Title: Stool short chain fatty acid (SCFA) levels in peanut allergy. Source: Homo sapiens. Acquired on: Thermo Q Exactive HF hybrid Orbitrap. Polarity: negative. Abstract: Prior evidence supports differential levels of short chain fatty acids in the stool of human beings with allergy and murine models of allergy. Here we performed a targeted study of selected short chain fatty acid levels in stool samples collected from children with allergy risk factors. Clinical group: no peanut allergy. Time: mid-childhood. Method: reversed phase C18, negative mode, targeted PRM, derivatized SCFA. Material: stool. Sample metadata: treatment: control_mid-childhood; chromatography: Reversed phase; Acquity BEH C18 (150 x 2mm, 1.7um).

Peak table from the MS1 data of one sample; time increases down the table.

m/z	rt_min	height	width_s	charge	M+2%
399.9191	10.08	6.9e3	6	-	-
228.9595	10.08	6.5e3	2	-	-
190.9477	10.08	1.7e4	4	-	-
246.0725	10.08	1.2e4	4	-	-
400.9087	10.08	6.6e3	15	-	-
325.9004	10.08	6.5e3	11	-	-
339.1441	10.09	1.6e4	8	-	-
396.1536	10.09	1.0e4	18	-	-
393.0796	10.09	7.5e3	2	-	-
267.1056	10.09	6.8e3	4	-	-
351.1231	10.09	2.1e4	2	-	-
463.1379	10.09	1.3e4	8	-	-
423.1818	10.09	1.3e4	17	-	-
344.1247	10.09	8.6e3	2	-	-
178.8142	10.09	8.5e3	6	-	-
385.1216	10.09	8.2e3	8	-	-
288.9140	10.09	7.1e3	2	-	-
286.9694	10.09	6.0e3	5	-	-
227.0414	10.09	1.8e4	4	-	-
269.1390	10.09	1.3e4	8	-	-
294.9846	10.09	9.1e3	79	-	-
272.8984	10.09	7.9e3	28	-	-
462.2063	10.09	7.0e3	2	-	-
393.8930	10.09	6.5e3	7	-	-
316.9054	10.10	5.8e3	5	-	-
165.0423	10.10	1.4e4	3	-	-
196.9429	10.10	7.2e3	29	-	-
253.9030	10.10	6.1e3	2	-	-
369.1735	10.11	7.7e3	19	-	-
274.9598	10.11	7.1e3	2	-	-
237.8969	10.11	6.1e3	3	-	-
423.2860	10.11	8.2e3	2	-	-
174.9974	10.11	6.8e3	3	-	-
174.0009	10.11	6.7e3	12	-	-
312.9346	10.11	6.2e3	3	-	-
279.0845	10.11	6.2e3	3	-	-
395.1774	10.11	5.9e3	8	-	-
264.0556	10.12	2.3e4	3	-	-
357.1905	10.12	7.9e3	8	-	-
245.1388	10.12	5.7e3	2	-	-
325.0788	10.12	1.6e4	17	-	-
174.9136	10.13	1.4e4	29	-	-
421.2261	10.13	1.1e4	14	-	-
159.1014	10.13	7.7e3	21	-	-
274.8851	10.13	6.7e3	3	-	-
254.9051	10.13	5.8e3	4	-	-
295.0292	10.14	5.9e3	2	-	-
341.1958	10.14	6.9e3	2	-	-
168.9190	10.14	5.9e3	8	-	-
347.1470	10.15	2.2e4	3	-	-
165.0544	10.15	2.0e4	12	-	-
309.1162	10.15	6.4e3	3	-	-
355.1756	10.15	6.4e3	3	-	-
393.1526	10.15	1.8e4	3	-	-
169.0858	10.15	8.0e3	10	-	-
189.9201	10.15	7.4e3	6	-	-
371.1058	10.15	7.3e3	4	-	-
456.1450	10.15	7.2e3	8	-	-
170.8321	10.15	7.1e3	4	-	-
425.0956	10.15	5.9e3	4	-	-
309.1701	10.16	1.5e4	6	-	-
415.1346	10.16	9.9e3	4	-	-
458.8610	10.16	6.9e3	3	-	-
179.9016	10.16	8.3e3	34	-	-
388.8778	10.16	7.5e3	12	-	-
395.1772	10.16	6.5e3	4	-	-
283.1368	10.16	6.2e3	3	-	-
385.9383	10.16	6.0e3	10	-	-
301.0571	10.17	1.1e4	3	-	-
382.8608	10.17	8.0e3	16	-	-
342.8723	10.17	6.2e3	12	-	-
175.0600	10.17	6.0e3	3	-	-
322.9039	10.17	7.0e3	5	-	-
381.1913	10.18	8.0e3	4	-	-
256.1913	10.18	7.3e3	2	-	-
399.9190	10.18	6.6e3	1	-	-
160.8408	10.18	5.8e3	2	-	-
423.2859	10.19	1.2e4	3	-	-
360.8573	10.19	6.8e3	11	-	-
236.1033	10.19	7.4e3	9	-	-
465.1011	10.19	6.9e3	8	-	-
339.9088	10.19	6.5e3	4	-	-
215.1644	10.20	1.3e4	4	-	-
320.9032	10.20	8.5e3	38	-	-
322.1404	10.20	7.3e3	2	-	-
269.0524	10.20	1.1e4	3	-	-
295.8812	10.20	6.1e3	3	-	-
390.9010	10.20	6.0e3	2	-	-
205.0861	10.21	9.1e3	7	-	-
203.0554	10.21	8.4e3	37	-	-
219.9492	10.21	7.7e3	51	-	-
315.8327	10.21	6.9e3	10	-	-
274.9598	10.21	5.8e3	3	-	-
271.1910	10.21	1.4e4	7	-	-
461.1223	10.21	7.5e3	8	-	-
367.2119	10.22	6.9e3	4	-	-
444.8903	10.22	6.7e3	17	-	-
488.1167	10.22	6.3e3	14	-	-
159.9379	10.22	5.7e3	3	-	-
399.1782	10.22	7.5e3	2	-	-
243.9555	10.22	7.2e3	8	-	-
343.1749	10.22	6.4e3	3	-	-
383.1060	10.22	5.8e3	3	-	-
319.8885	10.22	5.7e3	4	-	-
449.1223	10.23	1.5e4	4	-	-
385.1216	10.23	7.4e3	9	-	-
199.0966	10.23	7.4e3	28	-	-
207.0596	10.23	7.3e3	2	-	-
394.1380	10.23	7.1e3	4	-	-
392.8691	10.23	6.2e3	3	-	-
371.1059	10.23	1.2e4	3	-	-
325.9003	10.23	7.6e3	6	-	-
325.2872	10.24	1.5e4	36	-	-
287.1861	10.24	1.2e4	3	-	-
228.9934	10.24	6.6e3	10	-	-
174.9956	10.24	1.4e4	22	-	-
338.1909	10.24	1.2e4	2	-	-
197.9221	10.24	6.1e3	2	-	-
187.9407	10.25	6.3e3	18	-	-
161.0344	10.25	1.4e4	4	-	-
337.2014	10.25	8.2e3	3	-	-
464.3121	10.25	7.1e3	9	-	-
209.9345	10.26	6.7e3	13	-	-
437.0701	10.26	6.4e3	8	-	-
154.9892	10.26	5.9e3	3	-	-
217.9620	10.27	1.3e4	3	-	-
384.1458	10.27	9.5e3	56	-	-
400.9086	10.27	8.5e3	11	-	-
430.8598	10.27	7.6e3	30	-	-
285.0797	10.27	6.9e3	8	-	-
314.9234	10.27	6.7e3	10	-	-
259.9087	10.27	6.5e3	3	-	-
403.8776	10.27	6.2e3	3	-	-
363.8688	10.27	7.4e3	29	-	-
393.8931	10.27	6.3e3	4	-	-
342.1455	10.27	6.3e3	12	-	-
160.8408	10.27	6.1e3	4	-	-
320.8705	10.27	5.9e3	6	-	-
285.1702	10.28	1.3e4	4	-	-
318.0918	10.28	1.2e4	3	-	-
323.1495	10.28	7.9e3	6	-	-
187.1329	10.28	1.5e4	8	-	-
159.9806	10.28	6.8e3	25	-	-
389.8911	10.28	6.4e3	9	-	-
297.1162	10.28	6.0e3	6	-	-
305.0814	10.29	2.0e4	4	-	-
358.1769	10.30	1.5e4	7	-	-
425.1248	10.30	1.2e4	7	-	-
259.1545	10.30	9.3e3	7	-	-
293.1788	10.30	8.4e3	31	-	-
253.9030	10.30	6.6e3	5	-	-
175.0600	10.30	6.5e3	2	-	-
441.1259	10.30	6.1e3	4	-	-
297.0615	10.31	1.2e4	20	-	-
184.8944	10.31	5.9e3	2	-	-
336.8554	10.31	5.7e3	4	-	-
281.1364	10.31	1.3e4	7	-	-
287.2223	10.31	1.0e4	14	-	-
414.1529	10.32	1.1e4	3	-	-
313.1748	10.32	7.7e3	15	-	-
358.1583	10.32	6.5e3	2	-	-
269.1390	10.33	1.6e4	6	-	-
369.9049	10.33	6.8e3	6	-	-
209.9204	10.33	6.4e3	2	-	-
160.8408	10.33	5.7e3	4	-	-
455.1214	10.33	2.2e4	3	1	36
339.9085	10.33	5.8e3	4	-	-
482.3058	10.33	5.8e3	3	-	-
357.1548	10.33	2.2e4	5	-	-
482.1402	10.33	8.0e3	2	-	-
477.1057	10.33	6.4e3	3	-	-
443.1555	10.33	6.1e3	2	-	-
325.0796	10.34	1.6e4	20	-	-
169.0495	10.34	5.9e3	2	-	-
315.1596	10.35	2.2e4	3	-	-
327.2169	10.35	1.1e4	3	-	-
315.8327	10.35	7.2e3	7	-	-
394.1380	10.35	6.3e3	4	-	-
253.1439	10.35	6.3e3	5	-	-
361.1652	10.35	1.2e4	4	-	-
255.1596	10.35	6.7e3	11	-	-
329.2326	10.35	6.1e3	3	-	-
215.0505	10.36	1.8e4	4	-	-
159.9806	10.36	7.1e3	5	-	-
314.1675	10.36	6.7e3	6	-	-
229.9002	10.36	6.3e3	5	-	-
345.1544	10.36	5.9e3	2	-	-
339.1806	10.37	1.2e4	5	-	-
215.1644	10.37	1.7e4	5	-	-
174.9966	10.37	1.2e4	2	-	-
440.2297	10.37	1.2e4	2	-	-
461.1223	10.37	8.6e3	3	-	-
283.1521	10.37	6.8e3	3	-	-
488.1166	10.37	6.7e3	5	-	-
217.1437	10.37	6.5e3	5	-	-
199.1330	10.37	6.2e3	6	-	-
486.2351	10.38	1.2e4	3	-	-
388.8779	10.38	7.5e3	4	-	-
430.9275	10.38	6.3e3	2	-	-
241.1050	10.38	6.0e3	3	-	-
